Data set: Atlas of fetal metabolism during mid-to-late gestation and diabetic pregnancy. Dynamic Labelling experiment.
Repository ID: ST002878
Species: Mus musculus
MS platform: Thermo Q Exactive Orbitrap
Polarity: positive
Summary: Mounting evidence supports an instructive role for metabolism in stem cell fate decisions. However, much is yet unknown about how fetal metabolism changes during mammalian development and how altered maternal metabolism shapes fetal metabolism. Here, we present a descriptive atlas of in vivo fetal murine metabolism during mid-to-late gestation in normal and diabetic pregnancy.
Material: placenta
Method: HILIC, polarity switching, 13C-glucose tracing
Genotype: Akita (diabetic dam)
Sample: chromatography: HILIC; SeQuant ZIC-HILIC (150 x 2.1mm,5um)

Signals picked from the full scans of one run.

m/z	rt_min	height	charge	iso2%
250.807	5.84	5.1e4	-	-
137.045	5.84	4.7e4	-	-
218.138	5.84	4.1e4	-	-
262.164	5.84	3.9e4	-	-
191.982	5.84	3.8e4	-	-
145.105	5.84	3.3e4	-	-
257.147	5.84	3.1e4	-	-
140.068	5.84	3.0e4	-	-
162.076	5.84	2.4e4	-	-
123.055	5.84	2.4e4	-	-
128.070	5.84	2.3e4	-	-
246.169	5.84	2.3e4	-	-
116.083	5.84	1.9e4	-	-
112.087	5.84	1.7e4	-	-
98.060	5.84	1.3e4	-	-
255.090	5.84	6.8e3	-	-
152.070	5.90	7.4e4	-	-
127.050	5.90	2.7e4	-	-
98.926	5.90	1.9e4	-	-
186.123	5.90	1.6e4	-	-
112.076	5.95	7.0e4	-	-
414.742	5.95	5.4e4	-	-
231.169	5.95	4.6e4	-	-
110.007	6.40	7.9e4	-	-
132.065	6.40	7.4e4	-	-
221.041	6.44	5.8e4	-	-
421.172	6.44	5.1e4	-	-
160.097	6.44	4.7e4	-	-
172.133	6.44	3.9e4	-	-
279.092	6.44	2.6e4	-	-
158.117	6.50	7.8e4	-	-
234.962	6.50	5.6e4	-	-
156.042	6.50	5.4e4	-	-
248.148	6.50	4.3e4	-	-
170.057	6.50	4.2e4	-	-
138.919	6.50	3.7e4	-	-
243.980	6.50	3.5e4	-	-
220.117	6.50	3.3e4	-	-
138.055	6.50	2.9e4	-	-
241.154	6.50	2.9e4	-	-
112.116	6.50	2.9e4	-	-
218.138	6.50	2.5e4	-	-
338.340	6.50	2.5e4	-	-
205.068	6.50	2.1e4	-	-
173.080	6.50	2.0e4	-	-
125.107	6.50	1.9e4	-	-
146.081	6.50	1.6e4	-	-
313.174	6.50	1.6e4	-	-
91.054	6.50	1.6e4	-	-
115.095	6.50	1.4e4	-	-
139.050	6.50	1.3e4	-	-
111.117	6.50	1.1e4	-	-
96.089	6.50	8.7e3	-	-
123.117	6.50	8.3e3	-	-
298.812	6.55	6.2e4	-	-
216.867	6.55	5.1e4	-	-
95.061	6.55	4.7e4	-	-
309.128	6.55	4.2e4	-	-
112.087	6.55	3.7e4	-	-
180.871	6.55	3.4e4	-	-
231.988	6.55	3.3e4	-	-
111.068	6.55	3.0e4	-	-
177.878	6.55	2.9e4	-	-
178.058	6.55	2.8e4	-	-
120.102	6.55	2.2e4	-	-
146.980	6.55	2.0e4	-	-
354.779	6.55	1.9e4	-	-
188.128	6.55	1.9e4	-	-
234.839	6.55	1.7e4	-	-
300.810	6.55	1.5e4	-	-
283.281	6.55	1.5e4	-	-
142.086	6.55	1.5e4	-	-
200.893	6.55	1.2e4	-	-
419.314	6.55	1.2e4	-	-
82.052	6.55	1.1e4	-	-
109.065	6.55	1.0e4	-	-
151.096	6.55	8.9e3	-	-
98.926	6.55	6.3e3	-	-
236.976	6.61	8.1e4	-	-
290.906	6.61	6.0e4	-	-
249.036	6.61	2.5e4	-	-
118.065	6.61	2.1e4	-	-
218.865	6.61	1.3e4	-	-
141.091	6.61	1.1e4	-	-
338.805	6.61	1.0e4	-	-
239.148	6.61	9.0e3	-	-
384.148	6.61	8.6e3	-	-
109.076	6.61	7.0e3	-	-
391.283	6.61	6.6e3	-	-
423.980	6.66	8.3e4	-	-
370.051	6.66	6.3e4	-	-
132.102	6.66	4.5e4	-	-
144.982	6.66	4.3e4	-	-
408.007	6.66	2.9e4	-	-
282.839	6.66	2.2e4	-	-
370.752	6.66	1.5e4	-	-
146.925	6.66	1.3e4	-	-
97.028	6.66	9.0e3	-	-
283.164	6.66	8.4e3	-	-
80.954	6.66	8.0e3	-	-
422.175	6.66	7.5e3	-	-
240.142	6.66	7.2e3	-	-
174.112	6.71	2.4e4	-	-
223.080	6.71	2.0e4	-	-
272.976	6.71	2.0e4	-	-
158.165	6.71	1.7e4	-	-
163.132	6.71	1.6e4	-	-
260.171	6.71	1.2e4	-	-
117.066	6.71	1.1e4	-	-
143.039	6.71	9.0e3	-	-
111.080	6.71	8.7e3	-	-
154.086	6.71	8.2e3	-	-
169.085	6.71	6.9e3	-	-
436.724	6.71	6.9e3	-	-
314.146	6.71	6.3e3	-	-
208.972	6.77	8.4e4	-	-
249.053	6.77	5.5e4	-	-
116.034	6.77	4.3e4	-	-
171.016	6.77	4.1e4	-	-
192.998	6.77	3.5e4	-	-
112.115	6.77	2.5e4	-	-
112.108	6.77	2.4e4	-	-
263.073	6.77	1.8e4	-	-
172.152	6.77	1.3e4	-	-
220.081	6.77	1.2e4	-	-
169.049	6.77	1.1e4	-	-
125.071	6.77	1.0e4	-	-
112.118	6.77	9.8e3	-	-
257.149	6.77	9.1e3	-	-
119.085	6.77	6.6e3	-	-
167.021	6.82	8.3e4	-	-
542.066	6.82	7.7e4	-	-
131.047	6.82	7.4e4	-	-
261.143	6.82	7.0e4	-	-
150.086	6.82	6.9e4	-	-
114.055	6.82	5.5e4	-	-
524.056	6.82	4.7e4	-	-
224.985	6.82	4.5e4	-	-
260.943	6.82	4.5e4	-	-
152.031	6.82	3.7e4	-	-
740.025	6.82	3.5e4	-	-
219.097	6.82	3.2e4	-	-
212.084	6.82	3.2e4	-	-
244.969	6.82	3.0e4	-	-
168.005	6.82	2.4e4	-	-
112.039	6.82	2.2e4	-	-
252.143	6.82	2.2e4	-	-
85.029	6.82	2.1e4	-	-
461.137	6.82	1.9e4	1	-
250.063	6.82	1.5e4	-	-
99.056	6.82	1.4e4	-	-
80.050	6.82	1.1e4	-	-
127.050	6.82	8.3e3	-	-
140.107	6.82	7.3e3	-	-
294.094	6.88	8.1e4	-	-
686.095	6.88	7.8e4	-	-
386.044	6.88	7.3e4	-	-
209.068	6.88	7.1e4	-	-
270.063	6.88	7.1e4	-	-
174.087	6.88	4.8e4	-	-
272.075	6.88	4.6e4	-	-
428.035	6.88	4.0e4	-	-
121.028	6.88	3.4e4	-	-
213.094	6.88	2.3e4	-	-
219.133	6.88	2.0e4	-	-
225.046	6.88	1.5e4	-	-
168.068	6.88	1.5e4	-	-
195.087	6.88	1.3e4	-	-
110.060	6.88	1.1e4	-	-
351.130	6.88	9.9e3	-	-
149.117	6.88	8.9e3	-	-
137.096	6.88	8.4e3	-	-
247.139	6.93	8.8e4	-	-
92.017	6.93	5.5e4	-	-
214.099	6.93	3.3e4	-	-
203.052	6.93	2.5e4	-	-
401.212	6.93	2.4e4	-	-
302.070	6.93	1.6e4	-	-
123.080	6.93	1.4e4	-	-
97.029	6.93	1.2e4	-	-
190.070	6.98	4.1e4	-	-
146.165	6.98	2.5e4	-	-
352.070	6.98	2.3e4	-	-
473.118	7.03	8.3e4	-	-
446.157	7.03	7.8e4	-	-
361.086	7.03	6.2e4	-	-
245.953	7.03	4.9e4	-	-
86.095	7.03	4.9e4	-	-
230.921	7.03	4.0e4	-	-
86.051	7.03	2.7e4	-	-
132.097	7.08	8.3e4	-	-
515.211	7.08	6.7e4	-	-
283.109	7.08	5.5e4	-	-
98.983	7.08	4.3e4	-	-
484.112	7.08	3.8e4	-	-
74.016	7.08	2.6e4	-	-
87.079	7.13	7.9e4	-	-
72.055	7.13	6.8e4	-	-
336.086	7.13	5.9e4	-	-
86.096	7.13	5.4e4	-	-
249.155	7.13	4.2e4	-	-
71.073	7.13	3.7e4	-	-
214.947	7.13	3.4e4	-	-
71.072	7.13	2.7e4	-	-
487.196	7.18	6.3e4	-	-
491.177	7.18	6.2e4	-	-
130.159	7.18	4.0e4	-	-
367.148	7.18	2.3e4	-	-
306.006	7.23	5.7e4	-	-
471.102	7.23	5.7e4	-	-
290.033	7.23	5.2e4	-	-
83.061	7.23	5.2e4	-	-
463.163	7.23	4.1e4	-	-
118.089	7.23	3.6e4	-	-
441.182	7.28	4.8e4	-	-
252.063	7.28	3.4e4	-	-
189.123	7.33	8.1e4	-	-
173.092	7.33	7.8e4	-	-
217.129	7.33	7.3e4	-	-
330.138	7.33	7.1e4	-	-
74.024	7.33	6.9e4	-	-
295.101	7.33	5.7e4	-	-
203.048	7.33	4.7e4	-	-
245.112	7.33	4.4e4	-	-
335.093	7.33	3.9e4	-	-
177.123	7.33	3.7e4	-	-
242.089	7.33	3.5e4	-	-
158.117	7.33	2.6e4	-	-
127.086	7.33	2.4e4	-	-
120.102	7.33	2.4e4	-	-
98.060	7.33	2.3e4	-	-
266.122	7.33	2.1e4	-	-
291.974	7.33	1.8e4	-	-
74.097	7.33	1.4e4	-	-
176.055	7.39	7.8e4	-	-
162.955	7.39	7.2e4	-	-
158.045	7.39	6.4e4	-	-
192.024	7.39	5.9e4	-	-
483.109	7.39	5.7e4	-	-
86.097	7.39	5.3e4	-	-
300.005	7.39	3.6e4	-	-
157.080	7.39	3.4e4	-	-
171.076	7.39	3.1e4	-	-
118.082	7.39	2.5e4	-	-
198.037	7.39	2.2e4	-	-
168.068	7.39	1.8e4	-	-
462.179	7.39	1.5e4	-	-
160.097	7.39	1.3e4	-	-
248.148	7.39	1.3e4	-	-
369.023	7.39	1.1e4	-	-
285.119	7.39	8.5e3	-	-
198.052	7.44	6.9e4	-	-
254.018	7.44	6.4e4	-	-
160.967	7.44	3.8e4	-	-
412.111	7.44	3.5e4	-	-
87.044	7.44	3.2e4	-	-
425.042	7.44	2.7e4	-	-
276.000	7.44	2.6e4	-	-
195.002	7.44	2.1e4	-	-
345.104	7.44	2.0e4	-	-
467.135	7.44	1.5e4	-	-
271.103	7.44	1.4e4	-	-
280.263	7.44	1.2e4	-	-
790.878	7.44	1.2e4	-	-
110.097	7.44	1.1e4	-	-
111.075	7.44	9.1e3	-	-
309.128	7.44	8.7e3	-	-
80.973	7.44	7.6e3	-	-
297.034	7.49	8.5e4	-	-
146.982	7.49	6.1e4	-	-
212.084	7.49	3.7e4	-	-
313.007	7.49	3.3e4	-	-
260.026	7.49	2.8e4	-	-
790.723	7.49	2.8e4	-	-
112.108	7.49	2.4e4	-	-
790.646	7.49	2.3e4	-	-
790.800	7.49	2.0e4	-	-
384.113	7.49	2.0e4	-	-
232.040	7.49	1.8e4	-	-
128.082	7.49	1.4e4	-	-
244.165	7.49	1.2e4	-	-
157.097	7.49	7.7e3	-	-
461.137	7.55	7.3e4	1	11
433.115	7.55	6.8e4	1	-
389.120	7.55	4.9e4	-	-
100.022	7.55	4.8e4	-	-
244.010	7.55	3.6e4	-	-
212.105	7.55	3.5e4	-	-
405.094	7.55	2.5e4	-	-
186.123	7.55	1.8e4	-	-
158.165	7.55	1.6e4	-	-
113.109	7.55	1.4e4	-	-
480.098	7.55	1.3e4	-	-
283.282	7.55	1.3e4	-	-
139.123	7.55	8.9e3	-	-
150.076	7.55	8.5e3	-	-
259.984	7.55	8.3e3	-	-
417.141	7.60	8.6e4	1	-
98.984	7.60	8.3e4	-	-
374.094	7.60	8.0e4	-	-
86.097	7.60	5.7e4	-	-
184.087	7.60	5.6e4	-	-
228.036	7.60	5.5e4	-	-
106.086	7.60	4.8e4	-	-
361.073	7.60	3.8e4	-	-
335.063	7.60	3.4e4	-	-
383.055	7.60	2.2e4	-	-
215.964	7.60	2.2e4	-	-
184.044	7.60	2.0e4	-	-
673.348	7.60	1.7e4	-	-
358.105	7.60	1.5e4	-	-
427.104	7.60	1.4e4	-	-
856.617	7.60	1.3e4	-	-
423.181	7.60	1.1e4	-	-
184.048	7.60	1.0e4	-	-
113.119	7.60	7.9e3	-	-
143.106	7.60	7.6e3	-	-
358.121	7.65	5.6e4	1	-
199.990	7.65	3.7e4	-	-
133.061	7.65	3.1e4	-	-
284.031	7.65	2.8e4	-	-
276.047	7.65	2.7e4	-	-
184.098	7.65	2.3e4	-	-
272.171	7.65	2.2e4	-	-
338.181	7.65	1.8e4	-	-
168.963	7.65	1.7e4	-	-
482.196	7.65	1.3e4	-	-
856.534	7.65	1.3e4	-	-
117.066	7.65	1.1e4	-	-
80.050	7.65	1.1e4	-	-
255.956	7.65	9.2e3	-	-
166.107	7.65	7.6e3	-	-
101.060	7.70	8.3e4	-	-
173.021	7.70	5.1e4	-	-
238.091	7.70	4.2e4	-	-
205.081	7.70	2.9e4	-	-
319.015	7.70	2.8e4	-	-
161.128	7.70	2.2e4	-	-
164.091	7.70	1.7e4	-	-
310.112	7.70	1.6e4	-	-
140.010	7.70	1.6e4	-	-
314.074	7.70	1.1e4	-	-
216.984	7.70	9.3e3	-	-
241.030	7.70	8.2e3	-	-
256.263	7.70	8.1e3	-	-
292.101	7.70	7.2e3	-	-
115.087	7.76	5.0e4	-	-
445.163	7.76	4.7e4	1	-
260.073	7.76	4.4e4	-	-
114.055	7.76	2.7e4	-	-
361.182	7.76	2.2e4	-	-
133.097	7.76	2.0e4	-	-
409.171	7.76	2.0e4	-	-
220.066	7.76	2.0e4	-	-
582.059	7.76	1.5e4	-	-
250.891	7.76	1.4e4	-	-
141.066	7.76	1.4e4	-	-
130.097	7.76	1.2e4	-	-
255.064	7.76	1.2e4	-	-
177.100	7.76	1.1e4	-	-
146.925	7.76	9.0e3	-	-
168.946	7.76	8.9e3	-	-
178.059	7.76	7.0e3	-	-
190.025	7.82	5.7e4	-	-
154.044	7.82	4.4e4	-	-
533.077	7.82	4.1e4	-	-
175.107	7.82	3.7e4	-	-
135.022	7.82	3.4e4	-	-
205.999	7.82	3.2e4	-	-
191.066	7.82	2.9e4	-	-
116.143	7.82	2.4e4	-	-
170.039	7.82	2.3e4	-	-
401.112	7.82	2.3e4	-	-
270.100	7.82	1.5e4	-	-
308.063	7.82	1.4e4	-	-
145.061	7.82	1.4e4	-	-
234.917	7.82	1.3e4	-	-
431.071	7.82	1.2e4	-	-
245.060	7.82	1.0e4	-	-
203.113	7.87	4.3e4	-	-
112.115	7.87	3.7e4	-	-
282.117	7.87	3.0e4	-	-
347.024	7.87	2.9e4	-	-
264.039	7.87	1.7e4	-	-
213.015	7.87	1.5e4	-	-
527.069	7.87	1.5e4	-	-
339.069	7.87	1.3e4	-	-
136.048	7.93	7.0e4	-	-
237.996	7.93	5.4e4	-	-
97.029	7.93	5.3e4	-	-
234.024	7.93	4.2e4	-	-
152.022	7.93	3.9e4	-	-
100.051	7.93	3.8e4	-	-
134.081	7.93	3.2e4	-	-
73.040	7.93	2.9e4	-	-
189.098	7.93	2.8e4	-	-
72.056	7.93	2.2e4	-	-
249.998	7.93	2.1e4	-	-
304.099	7.93	2.0e4	-	-
284.052	7.93	1.9e4	-	-
